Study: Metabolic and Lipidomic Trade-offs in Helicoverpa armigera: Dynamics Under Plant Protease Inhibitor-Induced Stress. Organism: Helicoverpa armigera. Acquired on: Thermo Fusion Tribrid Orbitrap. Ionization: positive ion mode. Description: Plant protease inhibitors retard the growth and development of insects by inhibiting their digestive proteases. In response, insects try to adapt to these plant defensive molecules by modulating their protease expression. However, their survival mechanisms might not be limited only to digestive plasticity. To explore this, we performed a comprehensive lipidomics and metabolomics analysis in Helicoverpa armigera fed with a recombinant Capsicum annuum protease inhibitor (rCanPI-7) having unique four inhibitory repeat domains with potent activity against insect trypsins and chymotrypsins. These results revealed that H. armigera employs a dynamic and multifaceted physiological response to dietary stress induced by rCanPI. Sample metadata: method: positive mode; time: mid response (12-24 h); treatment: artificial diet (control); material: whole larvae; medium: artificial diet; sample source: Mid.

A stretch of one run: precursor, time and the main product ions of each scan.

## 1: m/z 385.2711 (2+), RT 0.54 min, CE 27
102.0908 100
123.1161 19
173.4990 13
202.1060 13
234.1754 8
284.1833 9
302.1949 5
385.2704 26
585.3707 31
586.3738 14

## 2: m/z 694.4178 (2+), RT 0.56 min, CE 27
87.0436 16
89.0592 100
131.0693 9
133.0852 80
155.0692 10
173.5027 12
177.1108 28
243.1215 10
280.0907 14
1297.2083 9

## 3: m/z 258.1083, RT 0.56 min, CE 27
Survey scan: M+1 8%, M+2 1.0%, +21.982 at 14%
86.0961 8
104.1066 100
124.9992 15
184.0722 12

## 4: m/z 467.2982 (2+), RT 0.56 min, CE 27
80.0538 18
89.0592 100
133.0852 84
173.0196 20
173.4988 97
177.1109 54
371.1501 19
434.0811 24
469.4996 19
778.3463 18

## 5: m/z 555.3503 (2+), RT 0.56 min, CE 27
89.0591 72
133.0851 83
173.5038 96
177.1107 41
197.1270 51
199.0425 81
296.1948 39
379.1191 100
413.2735 52
555.3576 74

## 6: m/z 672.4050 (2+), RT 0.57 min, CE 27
87.0435 22
89.0593 100
133.0850 97
173.5022 54
177.1111 38
199.0949 12
239.1471 12
331.1736 12
371.2260 11
1261.6559 10

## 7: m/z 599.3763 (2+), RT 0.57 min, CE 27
89.0592 100
120.0796 30
133.0849 91
173.5002 90
177.1110 30
187.1070 64
196.0064 31
221.1358 37
504.3989 31
541.1689 46

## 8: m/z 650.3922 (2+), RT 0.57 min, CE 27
87.0434 17
89.0593 91
132.1009 11
133.0851 100
173.4948 28
173.5045 46
177.1110 27
195.0847 23
239.1477 11
283.1732 14

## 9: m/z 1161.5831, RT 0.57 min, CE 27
102.9095 68
145.0385 69
175.1357 74
239.2491 71
242.9609 67
296.0644 100
360.7715 72
377.9602 80
710.8116 76

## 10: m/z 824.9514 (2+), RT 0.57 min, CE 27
89.0591 97
133.0850 89
148.8375 79
148.8488 80
148.8580 46
173.5040 100
321.5836 43
621.3581 58
824.9528 50
886.0994 45

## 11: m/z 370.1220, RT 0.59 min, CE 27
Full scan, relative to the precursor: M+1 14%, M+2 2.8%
176.0443 16
208.0703 100
370.1219 10

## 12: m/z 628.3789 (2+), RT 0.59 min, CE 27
87.0434 15
89.0593 100
133.0851 89
155.0691 13
173.5000 21
177.1106 22
239.1474 12
283.1731 12
287.1475 12
331.1751 12

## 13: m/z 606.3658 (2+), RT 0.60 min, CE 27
87.0435 14
89.0593 100
111.0436 9
133.0851 95
151.0956 10
173.5030 15
177.1107 34
239.1463 12
283.1732 12
287.1468 10

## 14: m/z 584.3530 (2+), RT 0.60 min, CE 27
87.0435 17
89.0593 100
111.0432 16
133.0853 100
173.5012 65
177.1108 30
184.0723 48
239.1469 18
243.1211 17
325.0979 65

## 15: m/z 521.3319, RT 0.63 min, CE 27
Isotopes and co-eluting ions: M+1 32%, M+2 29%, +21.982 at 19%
89.0591 89
90.0625 41
133.0851 100
156.0413 48
184.0722 83
222.9869 38
241.9967 37
296.0642 77
358.1941 39
485.3556 45

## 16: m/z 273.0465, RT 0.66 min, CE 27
156.0411 100

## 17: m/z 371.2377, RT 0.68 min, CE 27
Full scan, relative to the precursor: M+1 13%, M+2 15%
118.0856 57
195.1114 9
209.0735 4
254.1594 100

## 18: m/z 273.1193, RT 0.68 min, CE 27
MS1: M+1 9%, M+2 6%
156.0411 100
156.1486 5

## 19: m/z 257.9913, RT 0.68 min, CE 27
86.0960 8
104.1066 100
124.9992 14
184.0722 11

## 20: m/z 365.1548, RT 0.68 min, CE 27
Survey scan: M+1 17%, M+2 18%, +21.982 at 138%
84.0804 8
103.8633 4
104.1063 4
136.0609 5
138.0410 4
195.9751 4
203.0511 8
207.0122 4
222.9866 10
365.1546 100

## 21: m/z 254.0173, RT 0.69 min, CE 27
84.0803 7
167.1166 6
183.1114 9
194.1275 14
195.1115 100
237.1333 4

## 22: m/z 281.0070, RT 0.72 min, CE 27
81.0443 4
84.0803 7
95.0600 4
110.0708 13
122.0706 47
123.0784 100
165.0760 13
222.0205 4

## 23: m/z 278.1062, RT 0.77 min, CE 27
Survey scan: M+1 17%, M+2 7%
128.1067 19
166.1584 25
186.1839 100
190.1583 30
209.2005 42
230.2111 22
232.1681 20
246.0865 36
260.1634 23
278.1071 33

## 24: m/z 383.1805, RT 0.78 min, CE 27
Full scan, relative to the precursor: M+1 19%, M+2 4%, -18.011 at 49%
84.0804 45
149.0953 32
155.0819 39
167.0921 58
168.9631 100
228.0363 75
292.9749 32
365.3152 35
375.1911 36
383.1808 90

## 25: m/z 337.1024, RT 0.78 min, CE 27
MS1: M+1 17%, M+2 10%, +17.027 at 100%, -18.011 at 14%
82.9504 87
83.9666 74
103.0746 100
130.0485 83
133.1003 82
295.1307 77

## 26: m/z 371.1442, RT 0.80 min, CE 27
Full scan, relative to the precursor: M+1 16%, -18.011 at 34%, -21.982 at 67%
118.0851 46
129.0533 58
129.0650 65
130.0493 55
147.0638 53
163.1772 38
214.2277 45
254.1596 100
285.0068 52
371.1436 99

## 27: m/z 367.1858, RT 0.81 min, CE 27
104.1064 34
184.0721 100

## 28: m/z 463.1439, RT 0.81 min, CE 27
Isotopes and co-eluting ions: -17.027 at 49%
91.0569 11
149.0441 11
167.0543 11
341.0154 6
342.0156 19
359.0258 35
360.0263 100
430.0861 19

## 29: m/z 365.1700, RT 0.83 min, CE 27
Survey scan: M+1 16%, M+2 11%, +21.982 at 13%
86.8760 39
95.0847 68
121.1005 53
142.1471 42
259.1676 69
347.3020 100
348.2786 54
353.2696 47

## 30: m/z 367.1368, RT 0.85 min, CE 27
104.1064 35
184.0721 100

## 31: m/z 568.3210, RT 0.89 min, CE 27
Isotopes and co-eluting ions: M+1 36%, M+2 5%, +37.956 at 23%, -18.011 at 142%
104.1064 16
184.0721 100

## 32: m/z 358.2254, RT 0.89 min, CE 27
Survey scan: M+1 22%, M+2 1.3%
184.0722 1
358.2253 100

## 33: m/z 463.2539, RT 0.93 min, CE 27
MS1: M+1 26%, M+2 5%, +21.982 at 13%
91.0569 15
149.0439 7
150.0433 4
167.0544 9
341.0153 7
342.0159 18
359.0260 32
360.0263 100
430.0861 15
463.2541 24

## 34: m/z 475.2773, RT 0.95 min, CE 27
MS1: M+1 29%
89.1069 100

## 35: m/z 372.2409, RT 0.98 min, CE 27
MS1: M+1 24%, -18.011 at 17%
199.1313 1
200.1997 3
354.3318 3
372.2408 100

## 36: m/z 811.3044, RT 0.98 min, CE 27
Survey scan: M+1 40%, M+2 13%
425.1331 100

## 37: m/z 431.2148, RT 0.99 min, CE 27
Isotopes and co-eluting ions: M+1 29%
105.0695 100
105.0732 18
121.0644 25
125.8774 12
133.0641 36
168.2181 14
293.9068 15
383.6946 13
406.8799 13
406.9487 16

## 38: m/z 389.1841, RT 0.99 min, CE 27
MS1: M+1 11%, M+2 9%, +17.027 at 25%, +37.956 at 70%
104.1064 4
105.0693 100
106.0726 59
107.0760 12
121.0641 5
206.0539 10

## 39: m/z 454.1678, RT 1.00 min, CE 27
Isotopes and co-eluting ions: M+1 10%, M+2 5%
89.9977 1
99.0432 1
177.9058 1
269.8708 1
377.8388 1
391.2464 1
454.1676 100

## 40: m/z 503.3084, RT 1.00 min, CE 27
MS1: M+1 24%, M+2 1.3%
89.1069 100
485.2806 7

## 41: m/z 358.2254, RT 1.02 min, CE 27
81.0694 2
83.0850 2
95.0849 3
121.1001 3
184.0720 2
228.2298 2
322.2719 17
340.2244 2
340.2841 2
358.2252 100

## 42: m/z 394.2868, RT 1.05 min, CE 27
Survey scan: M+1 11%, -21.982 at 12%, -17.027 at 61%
377.2599 100

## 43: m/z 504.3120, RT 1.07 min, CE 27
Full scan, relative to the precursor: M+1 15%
89.1069 100
90.1102 16
192.0755 7

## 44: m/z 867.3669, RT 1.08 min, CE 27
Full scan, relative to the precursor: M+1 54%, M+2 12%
453.1641 100

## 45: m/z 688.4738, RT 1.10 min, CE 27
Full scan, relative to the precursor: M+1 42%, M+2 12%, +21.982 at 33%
274.2722 100

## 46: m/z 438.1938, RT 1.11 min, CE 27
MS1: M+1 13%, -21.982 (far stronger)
304.1217 1
438.1937 100

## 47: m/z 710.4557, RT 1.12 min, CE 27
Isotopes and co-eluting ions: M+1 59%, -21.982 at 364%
437.1901 100

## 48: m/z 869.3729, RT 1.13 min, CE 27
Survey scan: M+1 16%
453.1642 40
454.1674 62
455.1648 100

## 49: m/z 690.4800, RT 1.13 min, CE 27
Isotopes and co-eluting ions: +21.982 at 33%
274.2721 97
275.2754 100
276.2784 33

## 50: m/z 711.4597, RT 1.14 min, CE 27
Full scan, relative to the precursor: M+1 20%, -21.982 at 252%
437.1903 64
438.1935 100

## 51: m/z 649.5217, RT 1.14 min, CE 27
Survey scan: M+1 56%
274.2720 100

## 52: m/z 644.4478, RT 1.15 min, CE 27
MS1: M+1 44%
230.2462 100

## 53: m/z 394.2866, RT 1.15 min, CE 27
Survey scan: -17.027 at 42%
377.2600 100

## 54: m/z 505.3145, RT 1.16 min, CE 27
89.1068 100
90.1037 5
90.1102 24
160.0493 5
192.0755 7
437.1907 18
473.2808 20

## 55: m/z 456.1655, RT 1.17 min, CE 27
119.9025 3
148.8141 4
148.8256 5
148.8381 6
148.8465 5
148.8577 4
290.2571 3
320.1292 3
356.0802 4
456.1673 100

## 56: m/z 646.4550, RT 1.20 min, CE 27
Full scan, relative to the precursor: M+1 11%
230.2461 100
231.2495 86
232.2527 27

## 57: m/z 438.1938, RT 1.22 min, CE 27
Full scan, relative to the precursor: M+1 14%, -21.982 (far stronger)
173.5034 1
303.1178 1
304.1220 2
438.1935 100

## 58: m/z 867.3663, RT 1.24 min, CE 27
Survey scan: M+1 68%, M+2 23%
453.1640 100

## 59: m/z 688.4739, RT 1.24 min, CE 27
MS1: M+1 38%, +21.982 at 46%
274.2721 100

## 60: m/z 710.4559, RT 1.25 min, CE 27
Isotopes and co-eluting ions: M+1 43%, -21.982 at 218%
437.1904 100

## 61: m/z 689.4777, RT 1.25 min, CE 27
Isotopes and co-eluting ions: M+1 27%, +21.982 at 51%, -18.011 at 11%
274.2721 100
275.2755 63

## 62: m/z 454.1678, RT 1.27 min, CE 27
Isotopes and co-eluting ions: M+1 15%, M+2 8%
115.9123 1
184.0719 1
218.0298 1
350.1218 1
454.1675 100

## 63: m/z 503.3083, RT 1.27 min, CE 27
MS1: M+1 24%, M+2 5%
89.1068 100

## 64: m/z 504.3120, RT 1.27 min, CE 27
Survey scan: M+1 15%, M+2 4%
89.1068 100
90.1102 17
160.0495 28
192.0754 37
428.2874 8
472.2773 79

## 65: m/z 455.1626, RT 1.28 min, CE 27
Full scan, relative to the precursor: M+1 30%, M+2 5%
124.1637 3
137.0331 2
142.9103 2
142.9467 7
153.0418 2
184.0718 4
199.9249 2
335.2164 8
339.6509 2
455.1644 100

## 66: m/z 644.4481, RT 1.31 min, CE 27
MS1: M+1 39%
230.2462 100

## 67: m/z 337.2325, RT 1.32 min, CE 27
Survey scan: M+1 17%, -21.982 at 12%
153.0873 1
337.2325 100

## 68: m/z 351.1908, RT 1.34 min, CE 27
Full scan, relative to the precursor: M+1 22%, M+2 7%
90.0064 80
97.9127 81
151.0462 75
152.0308 69
169.0571 91
351.1899 100

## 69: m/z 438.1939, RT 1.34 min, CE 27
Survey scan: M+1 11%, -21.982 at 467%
89.0593 1
133.0850 1
266.2460 1
291.1921 1
303.1180 3
304.1216 4
309.1971 1
375.2457 2
393.2542 2
438.1936 100

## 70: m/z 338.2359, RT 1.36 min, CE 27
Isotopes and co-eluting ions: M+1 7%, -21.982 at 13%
81.0692 1
97.1004 1
240.1945 1
300.2876 1
320.2559 2
338.2359 100

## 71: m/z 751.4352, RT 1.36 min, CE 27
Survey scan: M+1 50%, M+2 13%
337.2325 32
437.1903 100

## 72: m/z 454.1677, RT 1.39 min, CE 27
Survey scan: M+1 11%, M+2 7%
184.0721 100
454.1674 80

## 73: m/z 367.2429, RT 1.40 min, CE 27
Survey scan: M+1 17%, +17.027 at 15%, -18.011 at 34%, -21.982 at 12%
130.0489 2
133.1000 2
184.0717 3
251.2551 1
275.1980 2
349.2314 2
367.2428 100

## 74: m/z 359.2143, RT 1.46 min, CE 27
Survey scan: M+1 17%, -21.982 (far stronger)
79.9085 1
85.0276 1
114.9808 1
187.9976 1
227.2060 1
229.1155 2
247.0898 5
281.2929 1
332.0576 1
359.2143 100

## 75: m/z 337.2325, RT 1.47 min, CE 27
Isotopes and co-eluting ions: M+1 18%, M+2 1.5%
337.1852 1
337.2326 100
337.2706 1
337.2805 1

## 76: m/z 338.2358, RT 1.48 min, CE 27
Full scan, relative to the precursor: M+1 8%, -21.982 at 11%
95.0847 1
97.1005 1
127.8669 1
170.8117 1
196.1313 1
235.8514 1
284.2896 1
286.3350 1
320.2565 4
338.2360 100

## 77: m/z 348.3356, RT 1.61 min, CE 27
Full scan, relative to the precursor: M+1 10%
88.0751 2
284.2928 5
285.2964 6
286.2994 31
330.3258 3
348.3354 100

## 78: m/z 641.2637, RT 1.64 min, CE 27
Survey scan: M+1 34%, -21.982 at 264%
148.8476 5
286.9883 100
304.9988 4
461.2013 11
641.2623 37

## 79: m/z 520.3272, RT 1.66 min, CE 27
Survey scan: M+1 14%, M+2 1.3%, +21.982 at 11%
184.0722 100
185.0757 39
186.0764 26

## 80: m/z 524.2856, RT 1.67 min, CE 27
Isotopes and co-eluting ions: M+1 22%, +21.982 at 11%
337.2713 45
338.2748 29
339.2776 100

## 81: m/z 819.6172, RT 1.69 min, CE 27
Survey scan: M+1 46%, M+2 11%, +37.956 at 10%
184.0720 100
518.3207 12

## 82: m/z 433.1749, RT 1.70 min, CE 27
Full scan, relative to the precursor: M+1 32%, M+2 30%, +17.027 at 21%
119.0848 100

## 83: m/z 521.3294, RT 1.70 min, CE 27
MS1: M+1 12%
184.0720 100
185.0755 53
186.0764 60
187.0799 13

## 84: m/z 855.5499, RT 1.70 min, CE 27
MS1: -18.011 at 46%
86.0960 15
146.9808 79
335.2554 16
336.2587 11
357.2370 11
358.2406 11
481.2292 83
482.2325 100
540.3021 52
541.3054 81

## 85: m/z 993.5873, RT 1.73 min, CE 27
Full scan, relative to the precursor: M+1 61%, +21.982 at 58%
184.0720 100
518.3207 11

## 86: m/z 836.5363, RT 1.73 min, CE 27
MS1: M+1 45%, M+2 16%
86.0959 9
146.9808 46
335.2559 15
357.2374 10
481.2291 100
540.3022 75

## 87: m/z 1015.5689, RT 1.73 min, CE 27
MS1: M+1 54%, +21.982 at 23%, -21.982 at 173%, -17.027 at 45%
86.0956 7
146.9808 45
184.0719 6
335.2552 18
357.2372 12
481.2292 100
540.3023 78

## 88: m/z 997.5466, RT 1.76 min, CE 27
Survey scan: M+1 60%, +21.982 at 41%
335.2556 100
337.2710 5

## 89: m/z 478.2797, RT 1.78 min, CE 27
200.1996 13
219.1728 4
306.2770 100
335.2558 12
336.2591 8
337.2620 43

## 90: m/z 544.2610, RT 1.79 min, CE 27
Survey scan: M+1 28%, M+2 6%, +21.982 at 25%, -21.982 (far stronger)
104.1063 5
110.0207 4
120.9654 17
184.0721 18
185.0756 6
186.0766 4
207.9967 100
337.2712 35
439.2193 6
457.2293 19

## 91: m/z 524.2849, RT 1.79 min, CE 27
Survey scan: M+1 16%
88.0389 6
95.0851 5
337.2712 43
338.2746 28
339.2775 100

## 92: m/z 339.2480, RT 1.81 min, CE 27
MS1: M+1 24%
81.0694 2
84.0437 2
93.0691 1
95.0848 2
109.1003 1
194.9810 1
227.0445 2
228.2302 1
283.1070 1
339.2482 100

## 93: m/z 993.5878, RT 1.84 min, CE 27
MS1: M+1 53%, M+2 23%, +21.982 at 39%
104.1064 18
184.0721 100
500.3108 9
518.3208 32

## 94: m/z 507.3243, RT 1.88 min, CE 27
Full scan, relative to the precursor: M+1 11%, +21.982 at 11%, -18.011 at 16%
184.0721 100
185.0756 26

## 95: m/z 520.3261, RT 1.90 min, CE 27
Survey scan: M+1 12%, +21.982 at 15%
104.1064 32
105.1097 10
184.0721 100
185.0756 38
186.0764 25
459.1851 11
502.3162 9
520.3268 13

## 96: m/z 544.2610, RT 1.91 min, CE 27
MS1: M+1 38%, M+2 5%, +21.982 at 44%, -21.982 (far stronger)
110.0208 4
120.9654 16
184.0720 8
207.9966 100
337.2712 41
359.2539 4
439.2186 16
457.2292 46
544.2611 11

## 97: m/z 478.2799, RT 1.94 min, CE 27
200.1996 15
219.1729 5
306.2770 100
335.2558 12
336.2589 9
337.2617 43

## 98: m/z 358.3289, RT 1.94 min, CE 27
84.0440 13
129.0651 39
129.0902 92
130.0491 100
130.0683 13
131.0523 33
147.0754 28
148.0787 11
256.2616 93
358.3290 92

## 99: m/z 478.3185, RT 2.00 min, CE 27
200.1996 7
306.2770 50
335.2553 4
336.2588 4
337.2614 17
478.3185 100

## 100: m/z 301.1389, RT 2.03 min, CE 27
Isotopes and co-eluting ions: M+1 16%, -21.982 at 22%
100.0751 6
283.2805 100
301.1389 7

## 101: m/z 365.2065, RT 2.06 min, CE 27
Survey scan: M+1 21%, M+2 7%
104.1085 63
145.1081 50
203.0513 100
277.1391 65
328.0267 58

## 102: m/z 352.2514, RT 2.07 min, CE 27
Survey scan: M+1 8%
147.0652 1
148.8735 1
216.1597 1
325.9767 1
343.8188 1
352.2513 100

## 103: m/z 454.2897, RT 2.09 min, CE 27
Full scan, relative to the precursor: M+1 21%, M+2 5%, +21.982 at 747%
282.2771 100

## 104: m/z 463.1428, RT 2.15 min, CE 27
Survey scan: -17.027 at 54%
91.0570 13
149.0439 11
167.0544 12
341.0155 7
342.0161 19
359.0261 37
360.0265 100
430.0866 18

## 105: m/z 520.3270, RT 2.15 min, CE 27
184.0723 100

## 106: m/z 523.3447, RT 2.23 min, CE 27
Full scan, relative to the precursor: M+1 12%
184.0723 100
185.0757 54
186.0765 65
187.0798 14

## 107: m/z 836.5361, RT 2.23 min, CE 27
86.0960 9
146.9808 48
184.0721 16
337.2711 17
359.2532 9
483.2448 100
484.2484 7
542.3179 78
543.3212 7

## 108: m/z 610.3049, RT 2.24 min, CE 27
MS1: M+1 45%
86.0960 9
146.9808 53
337.2712 22
359.2524 7
483.2448 100
542.3182 56

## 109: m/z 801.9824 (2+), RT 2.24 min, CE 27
86.0960 7
146.9808 30
337.2712 10
359.2528 5
483.2448 84
484.2482 7
542.3179 100
543.3214 11

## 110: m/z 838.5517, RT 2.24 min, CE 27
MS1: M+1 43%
86.0959 9
146.9808 45
184.0722 17
337.2708 11
483.2448 100
484.2487 12
485.2514 10
542.3179 76
543.3218 10
544.3230 11

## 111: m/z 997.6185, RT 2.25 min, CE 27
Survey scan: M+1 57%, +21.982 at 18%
184.0721 100
520.3364 14

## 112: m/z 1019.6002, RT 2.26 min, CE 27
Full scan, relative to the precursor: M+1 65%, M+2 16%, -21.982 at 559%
86.0959 8
146.9808 39
184.0721 12
337.2712 16
359.2530 7
483.2447 100
542.3179 86

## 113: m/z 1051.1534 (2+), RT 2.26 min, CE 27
86.0960 8
104.1064 25
146.9809 8
184.0721 100
198.0877 10
483.2449 37
520.3362 36
542.3179 71
543.3212 12
1051.1515 10

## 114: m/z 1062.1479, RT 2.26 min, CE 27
86.0960 10
146.9808 38
337.2713 14
359.2532 8
483.2449 100
484.2484 9
542.3181 90
543.3215 9

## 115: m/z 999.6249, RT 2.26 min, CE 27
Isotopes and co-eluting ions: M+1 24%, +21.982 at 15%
184.0721 100
185.0756 19
186.0764 6
520.3364 5
521.3396 7
522.3425 5

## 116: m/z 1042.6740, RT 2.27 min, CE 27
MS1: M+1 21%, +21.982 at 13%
184.0720 100
185.0756 24
186.0763 13
520.3362 4
521.3394 7
522.3423 7

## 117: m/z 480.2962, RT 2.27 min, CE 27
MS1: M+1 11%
308.2930 17
337.2715 26
338.2748 21
339.2776 100

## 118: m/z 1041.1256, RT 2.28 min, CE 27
184.0723 100
185.0755 11
520.3369 9
521.3401 9
